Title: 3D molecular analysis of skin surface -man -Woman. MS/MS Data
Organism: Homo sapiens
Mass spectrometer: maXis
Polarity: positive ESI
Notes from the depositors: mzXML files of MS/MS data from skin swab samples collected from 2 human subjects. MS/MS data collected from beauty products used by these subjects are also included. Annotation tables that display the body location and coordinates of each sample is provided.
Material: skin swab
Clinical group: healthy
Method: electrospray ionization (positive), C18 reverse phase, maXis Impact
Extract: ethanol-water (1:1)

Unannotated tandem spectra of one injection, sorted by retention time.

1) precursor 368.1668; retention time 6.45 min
```text
(201.0565) 0.246
(214.9633) 0.524
(222.8152) 0.048
(227.1163) 0.381
(240.1151) 0.349
(260.0798) 0.452
(297.7262) 0.040
(297.8395) 0.198
(301.1457) 0.333
(327.1964) 0.810
(328.2010) 0.381
(329.2118) 0.302
(341.9119) 0.222
(345.0431) 0.429
(345.1947) 0.254
(355.1185) 0.310
(366.1344) 1.000
(368.1668) 0.095
```

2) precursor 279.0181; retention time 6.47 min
```text
(93.0680) 0.500
(97.0255) 0.250
(121.0302) 0.250
(149.0017) 0.389
(149.0235) 1.000
(150.0285) 0.319
(163.0856) 0.181
(208.0981) 0.340
(211.1001) 0.278
(218.9025) 0.306
(223.0944) 0.347
(236.8452) 0.264
(245.2176) 0.299
(259.2459) 0.257
(269.1173) 0.319
(275.1544) 0.236
(277.2545) 0.243
```

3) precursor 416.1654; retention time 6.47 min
```text
(102.0220) 0.171
(135.0081) 0.178
(169.1047) 0.193
(277.0988) 0.149
(297.2770) 1.000
(298.2803) 0.234
(321.0591) 0.182
(336.0786) 0.193
(345.7383) 0.145
(346.8752) 0.164
(352.1657) 0.149
(353.1672) 0.186
(356.9245) 0.164
(369.1656) 0.156
(373.1627) 0.167
(396.7392) 0.156
(410.1171) 0.193
(414.3557) 0.260
```

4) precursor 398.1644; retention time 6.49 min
```text
(101.0655) 0.563
(161.8149) 0.451
(171.0850) 0.563
(222.8924) 0.591
(273.0886) 0.648
(309.2767) 1.000
(309.9706) 0.451
(314.1611) 0.775
(331.2513) 0.507
(337.2248) 0.704
(338.1431) 0.479
(339.1538) 0.563
(357.1501) 0.479
(358.1550) 0.437
(361.9348) 0.549
(364.2176) 0.634
(373.0244) 0.479
(396.2806) 0.493
```

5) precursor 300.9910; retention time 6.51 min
```text
(82.9192) 0.871
(165.0228) 0.710
(170.0636) 0.581
(172.0964) 0.968
(173.0977) 0.629
(177.1639) 0.823
(189.0075) 0.500
(198.9345) 0.516
(223.0023) 0.677
(239.1323) 0.677
(244.9902) 0.645
(245.0680) 0.516
(257.2581) 0.774
(258.2439) 0.629
(259.0152) 0.597
(264.9872) 1.000
(274.1287) 0.597
(298.3685) 0.613
```

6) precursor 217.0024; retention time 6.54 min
```text
(129.0693) 1.000
(174.9722) 0.118
(215.0929) 0.961
(215.1178) 0.726
(215.2550) 0.490
```

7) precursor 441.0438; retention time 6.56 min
```text
(170.9966) 0.477
(177.1189) 0.453
(255.1449) 0.477
(283.0435) 0.535
(284.2590) 0.570
(325.2590) 0.511
(340.3166) 0.465
(345.7087) 0.581
(363.3219) 0.511
(368.2163) 0.698
(369.8334) 0.488
(414.1693) 0.581
(426.2358) 0.535
(438.7922) 0.581
(439.1492) 0.779
(439.2498) 0.941
(439.2601) 0.628
(439.3080) 1.000
```

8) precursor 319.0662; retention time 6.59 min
```text
(112.9935) 0.773
(137.1362) 1.000
(159.0624) 0.955
(177.0845) 0.773
(200.8488) 0.295
(261.1688) 0.705
(262.0310) 0.682
(312.8680) 0.114
(317.1239) 0.227
(317.2345) 0.819
```

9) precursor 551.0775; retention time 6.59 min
```text
(111.9783) 0.713
(133.0860) 0.750
(146.0842) 0.612
(177.1136) 0.575
(188.1080) 0.713
(216.0880) 0.575
(231.1770) 0.675
(303.1442) 0.563
(482.2724) 0.537
(489.1537) 0.563
(493.2688) 0.563
(499.3114) 0.600
(540.9074) 0.900
(542.3246) 0.563
(544.0407) 0.900
(548.9860) 0.563
(549.0187) 1.000
(549.3105) 0.600
```

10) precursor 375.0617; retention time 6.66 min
```text
(114.0748) 0.678
(179.1401) 0.695
(209.0522) 0.576
(240.8557) 0.932
(259.9802) 0.695
(295.1939) 0.763
(299.0392) 0.830
(315.1733) 0.915
(316.1859) 0.627
(320.3712) 0.848
(331.1462) 0.576
(337.1923) 0.678
(352.6700) 1.000
(355.2852) 0.593
(356.1992) 0.695
(373.2204) 0.678
(373.2703) 0.746
(373.3395) 0.593
```

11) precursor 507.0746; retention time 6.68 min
```text
(105.0736) 0.518
(210.1182) 0.588
(243.1156) 0.577
(254.1605) 0.541
(309.2759) 1.000
(346.4232) 0.635
(400.9282) 0.776
(407.1363) 0.659
(411.2302) 0.553
(416.8629) 0.506
(435.2602) 0.494
(462.2245) 0.541
(465.8082) 0.529
(468.2820) 0.624
(473.3289) 0.541
(485.1698) 0.588
(501.3501) 0.670
(504.4324) 0.577
```

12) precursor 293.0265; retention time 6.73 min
```text
(90.8942) 0.088
(97.0863) 0.269
(140.1070) 0.238
(144.1591) 0.337
(160.1352) 1.000
(161.0841) 0.244
(161.1385) 0.181
(216.9283) 0.225
(223.0409) 0.194
(273.2332) 0.312
(275.2006) 0.213
(291.0305) 0.250
```

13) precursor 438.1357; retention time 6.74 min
```text
(103.0558) 0.370
(132.1051) 0.568
(265.2140) 0.580
(309.2744) 0.432
(315.1918) 0.445
(319.8763) 0.358
(319.9937) 0.506
(358.7088) 0.062
(381.1977) 0.432
(392.2057) 0.099
(399.1847) 0.309
(402.2541) 1.000
(402.7591) 0.617
(418.3512) 0.136
(421.2584) 0.580
(436.2571) 0.543
```

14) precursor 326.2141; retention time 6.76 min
```text
(129.9504) 0.395
(154.1492) 0.477
(206.9401) 0.477
(236.9649) 0.442
(268.1912) 0.326
(278.1568) 0.105
(285.2756) 1.000
(285.3082) 0.384
(286.2804) 0.721
(292.9180) 0.151
(303.2838) 0.488
(311.0369) 0.267
(324.1941) 0.477
```

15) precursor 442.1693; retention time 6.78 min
```text
(133.0883) 0.425
(163.8796) 0.529
(166.9715) 0.321
(211.1755) 0.443
(294.9480) 0.311
(306.7350) 0.330
(309.2285) 0.340
(309.2755) 0.812
(309.3160) 0.349
(310.2832) 1.000
(315.1921) 0.406
(340.2140) 0.330
(341.7795) 0.311
(379.1066) 0.415
(387.0092) 0.529
(401.9571) 0.368
(416.9972) 0.453
(440.2986) 0.330
```

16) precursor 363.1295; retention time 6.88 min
```text
(107.0739) 0.321
(131.0004) 0.269
(133.0882) 0.560
(149.9603) 0.284
(177.1112) 0.343
(195.1238) 1.000
(206.9284) 0.261
(213.2174) 0.291
(234.0024) 0.284
(246.9689) 0.306
(257.2502) 0.463
(281.2397) 0.605
(321.1980) 0.313
(355.1895) 0.351
(360.6864) 0.276
(361.1023) 0.299
(361.1514) 0.276
(361.3746) 0.269
```

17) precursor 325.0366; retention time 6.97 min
```text
(98.9868) 0.830
(108.1236) 0.094
(135.0005) 0.735
(193.1585) 0.604
(242.0183) 0.679
(254.1699) 1.000
(271.0599) 0.868
(285.2794) 0.641
(286.3105) 0.943
(300.9763) 0.245
(323.0447) 0.773
```

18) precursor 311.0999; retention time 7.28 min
```text
(118.9702) 0.362
(124.1546) 0.612
(134.0243) 0.425
(135.0792) 0.162
(154.9854) 0.437
(169.1540) 0.575
(176.1008) 0.750
(225.0397) 0.600
(236.9280) 0.162
(243.1777) 0.750
(249.0720) 0.263
(271.0994) 0.500
(275.2635) 0.388
(279.1832) 0.550
(291.9786) 0.188
(309.1315) 1.000
```

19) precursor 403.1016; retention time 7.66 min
```text
(100.8539) 0.164
(101.0639) 0.105
(127.1126) 0.127
(135.0056) 0.136
(152.0370) 0.167
(162.0586) 0.108
(171.0049) 0.146
(171.1396) 1.000
(171.1663) 0.161
(172.1475) 0.173
(265.9576) 0.121
(270.9757) 0.102
(319.1126) 0.099
(384.3098) 0.164
(387.3196) 0.108
(401.1726) 0.152
(401.2243) 0.121
(401.2922) 0.164
```

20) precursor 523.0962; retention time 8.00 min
```text
(167.0414) 0.368
(175.1519) 0.436
(189.0492) 0.346
(195.1223) 0.316
(237.1892) 0.406
(271.1003) 0.368
(311.3046) 0.323
(341.2362) 0.316
(376.0605) 0.286
(386.4273) 0.421
(389.1705) 0.368
(391.8171) 0.338
(499.3060) 0.909
(499.9649) 0.752
(504.0245) 0.504
(507.3372) 0.323
(520.5546) 0.368
(521.3442) 1.000
```

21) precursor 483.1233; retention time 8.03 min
```text
(122.0575) 0.385
(171.1092) 0.385
(217.1462) 0.404
(227.1352) 0.385
(228.1350) 0.442
(239.2380) 0.461
(324.2418) 0.442
(341.2254) 0.394
(427.2968) 0.731
(433.0146) 0.404
(443.2763) 1.000
(444.2784) 0.471
(444.4481) 0.432
(452.3092) 0.586
(481.2546) 0.952
(481.2812) 0.692
(481.3009) 0.942
(481.5535) 0.509
```

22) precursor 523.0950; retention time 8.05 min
```text
(145.9958) 0.142
(169.2090) 0.138
(221.1420) 0.273
(307.1718) 0.196
(311.1819) 0.138
(317.9231) 0.150
(377.0764) 0.142
(378.2830) 0.165
(382.2982) 0.219
(382.3658) 0.181
(425.1453) 0.150
(455.1513) 0.223
(462.0210) 0.189
(485.2156) 0.181
(504.3018) 0.146
(521.1926) 0.169
(521.2997) 0.142
(521.3457) 1.000
```

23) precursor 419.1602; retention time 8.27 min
```text
(133.0889) 0.929
(177.1091) 0.625
(195.1243) 0.750
(225.2621) 0.679
(252.7486) 0.893
(270.2951) 0.536
(287.0161) 0.643
(300.9294) 0.679
(314.3142) 0.804
(319.2446) 0.572
(348.9890) 0.732
(353.2886) 0.661
(375.3551) 0.536
(379.3096) 0.786
(379.9804) 0.536
(384.2050) 1.000
(401.3392) 0.768
(417.3281) 0.839
```

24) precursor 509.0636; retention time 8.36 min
```text
(184.8811) 0.314
(208.8809) 0.271
(218.9539) 0.300
(232.1325) 0.350
(353.3092) 0.329
(358.7827) 0.414
(366.2317) 0.414
(384.0495) 0.257
(419.2457) 0.250
(424.8877) 0.372
(449.7636) 0.393
(465.0683) 0.264
(467.8104) 0.279
(470.8498) 0.357
(499.2788) 0.421
(504.3252) 0.450
(507.3253) 1.000
(507.4014) 0.400
```

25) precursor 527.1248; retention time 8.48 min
```text
(153.0721) 0.595
(218.1095) 0.735
(226.9616) 0.544
(245.1412) 0.494
(251.8638) 0.620
(354.2884) 0.544
(363.2215) 0.557
(381.2699) 0.570
(411.8987) 0.671
(443.1199) 0.544
(446.2715) 0.519
(479.4386) 0.519
(507.4179) 0.620
(524.2946) 0.721
(524.6000) 0.557
(525.1152) 0.506
(525.2777) 1.000
(525.3651) 0.772
```

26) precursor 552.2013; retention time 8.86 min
```text
(226.9529) 0.294
(265.1738) 0.368
(283.1860) 0.323
(297.3094) 0.287
(298.3508) 0.294
(341.3371) 0.346
(384.7327) 0.309
(522.8474) 0.287
(527.9517) 0.397
(531.7078) 0.397
(535.4556) 0.566
(536.4582) 1.000
(538.4794) 0.419
(540.4485) 0.331
(543.8310) 0.287
(549.3910) 0.331
(549.5869) 0.419
(550.6240) 0.787
```

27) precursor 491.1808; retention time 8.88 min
```text
(135.0062) 0.253
(177.1111) 0.284
(195.1232) 0.259
(205.9037) 0.290
(209.0827) 0.271
(234.1170) 0.309
(239.1464) 0.265
(255.2868) 0.284
(270.9868) 0.247
(313.3211) 0.568
(342.3562) 0.302
(374.9015) 0.259
(425.3710) 0.358
(447.3988) 0.488
(451.3579) 1.000
(452.3498) 0.271
(488.8363) 0.389
(489.3072) 0.271
```

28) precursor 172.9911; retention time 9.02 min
```text
(100.9623) 0.977
(114.0885) 0.698
(127.8906) 0.209
(144.9834) 1.000
(170.8392) 0.581
(170.9979) 0.535
(171.0757) 0.884
```

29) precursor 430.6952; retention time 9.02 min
```text
(130.0058) 0.172
(157.0546) 0.122
(158.9613) 0.166
(221.8289) 0.138
(226.8992) 0.119
(226.9521) 1.000
(227.2470) 0.094
(227.8084) 0.075
(229.2042) 0.094
(229.2705) 0.144
(240.0368) 0.135
(252.8729) 0.103
(294.9399) 0.122
(312.3040) 0.188
(348.9567) 0.103
(362.9252) 0.125
(415.2628) 0.147
(428.3719) 0.151
```

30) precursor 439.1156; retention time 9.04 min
```text
(131.1497) 0.200
(217.0916) 0.320
(218.9310) 0.253
(224.1202) 0.240
(301.1656) 0.287
(301.2105) 0.227
(305.6824) 0.193
(315.1665) 0.247
(360.7768) 0.240
(360.8713) 0.260
(372.1711) 0.187
(385.3817) 0.200
(392.9546) 0.353
(418.3429) 0.213
(436.0991) 0.220
(436.4981) 0.233
(437.1636) 0.253
(437.2333) 1.000
```

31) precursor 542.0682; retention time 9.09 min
```text
(132.9952) 0.506
(226.9517) 0.897
(236.9023) 0.725
(270.9841) 0.759
(293.2472) 0.690
(362.9304) 0.586
(380.9521) 0.517
(406.9146) 0.506
(406.9569) 0.563
(417.1831) 0.540
(442.2206) 0.483
(470.9327) 0.529
(474.9432) 0.920
(487.3344) 0.575
(504.8134) 0.495
(539.3160) 1.000
(539.3864) 0.851
(540.3481) 0.517
```

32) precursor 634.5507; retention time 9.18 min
```text
(158.9636) 0.458
(216.9244) 0.306
(226.9527) 0.771
(226.9773) 0.271
(255.0454) 0.361
(309.2730) 0.271
(352.1352) 0.306
(362.9256) 1.000
(392.7178) 0.271
(430.9143) 0.431
(483.2210) 0.333
(498.8960) 0.569
(573.7911) 0.271
(598.4138) 0.340
(601.4017) 0.306
(611.1871) 0.382
(621.4683) 0.333
(631.4142) 0.521
```

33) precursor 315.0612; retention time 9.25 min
```text
(244.1333) 0.767
(312.3216) 0.630
(312.3638) 0.671
(312.9339) 0.137
(313.2100) 1.000
(313.3600) 0.740
```

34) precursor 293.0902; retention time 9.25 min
```text
(80.8777) 0.084
(112.1140) 0.115
(124.0624) 0.109
(141.1087) 0.102
(142.1259) 0.093
(143.1276) 0.088
(156.9500) 0.093
(158.1014) 0.111
(158.9654) 0.163
(160.1350) 1.000
(161.1345) 0.215
(162.1361) 0.174
(203.0638) 0.088
(226.9503) 0.208
(232.1148) 0.093
(248.1295) 0.091
(273.2164) 0.127
(275.2326) 0.127
```

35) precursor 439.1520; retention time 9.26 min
```text
(118.0894) 0.173
(135.0040) 0.193
(165.0190) 0.272
(187.8836) 0.124
(226.9532) 0.188
(234.1110) 0.223
(270.9705) 0.213
(301.2103) 0.119
(325.0499) 0.168
(370.0240) 0.178
(373.1581) 0.188
(386.3235) 0.272
(406.2250) 0.272
(412.1421) 0.168
(415.2548) 0.119
(437.1716) 0.198
(437.2327) 1.000
(437.3547) 0.178
```

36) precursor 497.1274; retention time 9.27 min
```text
(90.9784) 0.154
(158.0225) 0.173
(158.9682) 0.261
(167.2042) 0.136
(226.9522) 1.000
(227.9555) 0.294
(256.9588) 0.121
(260.1170) 0.127
(294.9368) 0.158
(313.1661) 0.118
(338.2701) 0.145
(346.8186) 0.133
(362.9323) 0.376
(486.2525) 0.139
(494.5552) 0.191
(495.2232) 0.109
(495.2990) 0.142
(495.5824) 0.127
```

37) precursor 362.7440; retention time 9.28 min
```text
(116.0374) 0.086
(158.9636) 0.411
(158.9908) 0.108
(177.0858) 0.088
(191.1132) 0.025
(219.7766) 0.035
(223.8102) 0.104
(226.9530) 1.000
(228.9572) 0.092
(253.0469) 0.065
(294.9433) 0.061
(295.9352) 0.043
(296.1510) 0.092
(297.1450) 0.072
(301.8286) 0.082
(361.0523) 0.065
(361.1418) 0.166
```

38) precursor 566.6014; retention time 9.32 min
```text
(226.9520) 0.629
(255.2648) 0.198
(294.9418) 0.213
(313.3032) 0.264
(362.0564) 0.279
(362.9254) 1.000
(364.9322) 0.167
(430.9100) 0.614
(458.2411) 0.178
(474.9451) 0.223
(517.8457) 0.223
(522.4388) 0.167
(529.3207) 0.203
(533.3391) 0.218
(534.8062) 0.193
(535.4000) 0.183
(563.0684) 0.167
(563.4888) 0.167
```

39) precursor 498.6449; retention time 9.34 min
```text
(135.0041) 0.126
(158.9617) 0.246
(162.0519) 0.102
(170.0600) 0.099
(226.9544) 0.361
(227.9625) 0.118
(247.0432) 0.123
(252.8826) 0.131
(333.1223) 0.113
(362.9255) 1.000
(363.9115) 0.099
(430.9117) 0.343
(431.9190) 0.118
(433.1995) 0.105
(463.7922) 0.120
(495.2952) 0.110
(495.3307) 0.107
(496.2628) 0.120
```

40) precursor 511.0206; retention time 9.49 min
```text
(142.9403) 1.000
(144.9381) 0.336
(149.9326) 0.241
(150.1275) 0.314
(226.9460) 0.555
(254.7184) 0.263
(266.0437) 0.314
(310.0122) 0.285
(311.0011) 0.336
(366.8922) 0.270
(425.1723) 0.263
(440.1523) 0.255
(449.7863) 0.285
(470.3421) 0.248
(471.1236) 0.255
(508.2602) 0.394
(508.3321) 0.518
(509.4077) 0.263
```

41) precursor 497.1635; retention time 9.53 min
```text
(158.9685) 0.079
(226.9529) 1.000
(259.1106) 0.077
(270.3193) 0.080
(289.3248) 0.075
(293.9911) 0.072
(294.9417) 0.123
(318.9333) 0.072
(321.9507) 0.070
(352.2923) 0.063
(362.9227) 0.254
(372.3710) 0.064
(413.0036) 0.072
(493.1674) 0.080
(494.5782) 0.080
(495.2622) 0.066
(495.3084) 0.107
(495.5656) 0.070
```

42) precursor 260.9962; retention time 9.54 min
```text
(137.9800) 0.119
(144.0244) 0.405
(152.0109) 0.536
(160.0694) 0.476
(176.0892) 0.405
(187.0609) 0.429
(219.1255) 0.333
(227.2234) 0.262
(259.0801) 1.000
(259.1066) 0.524
```

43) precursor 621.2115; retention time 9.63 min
```text
(81.8723) 0.513
(117.0904) 0.950
(118.0961) 0.662
(175.1478) 0.838
(195.2115) 0.537
(197.2346) 0.550
(241.1331) 0.587
(251.1832) 0.525
(313.3118) 1.000
(314.3205) 0.637
(482.8105) 0.525
(491.9531) 0.613
(553.3740) 0.912
(579.8092) 0.687
(618.4229) 0.687
(618.4910) 0.550
(619.4261) 0.900
(619.4645) 0.850
```

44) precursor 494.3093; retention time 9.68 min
```text
(226.9502) 1.000
(243.0038) 0.625
(257.9786) 0.528
(265.9859) 0.736
(286.9542) 0.625
(294.9557) 0.666
(333.4066) 0.514
(357.0906) 0.569
(359.9695) 0.556
(425.2185) 0.500
(455.1174) 0.583
(465.7753) 0.528
(491.1225) 0.556
(491.1908) 0.611
(491.2964) 0.528
(491.3805) 0.542
(492.3012) 0.708
(492.8020) 0.556
```

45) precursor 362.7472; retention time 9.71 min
```text
(158.9655) 0.463
(159.9717) 0.145
(206.1559) 0.032
(209.9276) 0.102
(226.9121) 0.177
(226.9525) 1.000
(295.1531) 0.021
(360.2111) 0.117
(360.3320) 0.138
(360.3615) 0.138
(361.1015) 0.120
(361.1408) 0.420
(361.1787) 0.134
```

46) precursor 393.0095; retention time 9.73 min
```text
(149.0230) 0.877
(158.9610) 0.947
(186.8900) 0.246
(187.9907) 0.649
(213.1693) 0.614
(226.9496) 0.544
(280.9750) 1.000
(305.9687) 0.491
(312.2099) 0.684
(323.0415) 0.684
(324.8969) 0.351
(327.9062) 0.491
(344.8883) 0.702
(347.1575) 0.790
(349.2222) 0.526
(390.2660) 0.614
(391.1786) 0.597
(391.2692) 0.614
```

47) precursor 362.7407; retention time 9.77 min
```text
(100.0867) 0.060
(105.9885) 0.047
(129.0164) 0.065
(142.1226) 0.042
(158.9660) 0.214
(179.9713) 0.053
(193.0417) 0.047
(226.7529) 0.043
(226.9518) 1.000
(226.9867) 0.039
(227.9608) 0.045
(293.1049) 0.049
(294.9373) 0.062
(305.1925) 0.043
(306.1667) 0.048
(347.1755) 0.047
(360.3692) 0.047
(361.1451) 0.073
```

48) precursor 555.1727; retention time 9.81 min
```text
(226.9550) 0.535
(286.9568) 0.465
(299.3487) 0.430
(328.9297) 0.535
(352.9060) 1.000
(353.0249) 0.500
(353.8929) 0.570
(372.8935) 0.419
(391.4336) 0.465
(444.8913) 0.407
(535.5524) 0.523
(551.6361) 0.756
(551.8335) 0.547
(552.3463) 0.791
(552.6262) 0.884
(553.3832) 0.419
(553.4534) 0.628
(553.5377) 0.523
```

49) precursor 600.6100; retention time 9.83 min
```text
(141.0593) 0.653
(158.1066) 0.813
(226.9571) 1.000
(362.9261) 0.947
(371.1624) 0.640
(398.8826) 0.614
(401.2589) 0.853
(411.3795) 0.747
(430.9160) 0.587
(437.3012) 0.707
(459.4778) 0.547
(474.2952) 0.574
(498.8892) 0.640
(532.8801) 0.587
(555.3229) 0.614
(597.5579) 0.734
(598.4319) 0.734
(598.8867) 0.827
```

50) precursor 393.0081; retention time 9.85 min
```text
(150.0155) 0.840
(207.9624) 0.580
(223.1740) 1.000
(261.9213) 0.640
(271.0332) 0.920
(321.7937) 0.480
(340.0925) 0.200
(391.1217) 0.860
(391.2067) 0.680
```

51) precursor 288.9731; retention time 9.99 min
```text
(104.0411) 0.337
(135.9053) 0.568
(140.1071) 0.863
(160.1364) 0.537
(215.0589) 0.684
(233.0927) 0.326
(242.0922) 0.411
(243.0965) 0.400
(273.2195) 0.821
(287.0771) 0.358
(287.1114) 1.000
(287.1426) 0.347
```

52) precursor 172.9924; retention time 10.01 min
```text
(172.0928) 0.190
(173.0773) 1.000
```

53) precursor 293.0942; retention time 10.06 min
```text
(89.8961) 0.102
(94.0698) 0.087
(137.0978) 0.085
(142.1240) 0.114
(148.9060) 0.087
(155.8799) 0.051
(158.9610) 0.196
(159.8404) 0.034
(160.1346) 1.000
(161.1375) 0.131
(226.9567) 0.121
(227.9920) 0.092
(273.2120) 0.097
(274.2276) 0.136
(282.1830) 0.070
(291.1250) 0.114
(291.1611) 0.085
(291.2268) 0.061
```

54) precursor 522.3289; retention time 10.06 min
```text
(184.8925) 0.702
(216.9245) 0.596
(226.9505) 0.614
(270.3091) 0.772
(271.3116) 0.561
(271.9052) 0.702
(298.3515) 0.859
(299.3433) 0.755
(320.8625) 0.895
(371.1661) 1.000
(396.4259) 0.614
(455.1198) 0.579
(478.7739) 0.579
(493.2557) 0.859
(518.3397) 0.824
(519.3777) 0.719
(519.7225) 0.737
(519.8450) 0.947
```

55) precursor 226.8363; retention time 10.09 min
```text
(114.9619) 0.562
(120.9877) 0.544
(125.9762) 0.843
(130.0674) 1.000
(130.1581) 0.562
(143.9456) 0.913
(143.9632) 0.807
(155.0637) 0.807
(158.0166) 0.860
(158.9607) 0.649
(169.0754) 0.263
(182.0838) 0.878
(183.0895) 0.562
(194.1020) 0.614
(209.1033) 0.755
(212.0344) 0.878
(212.1300) 0.719
```
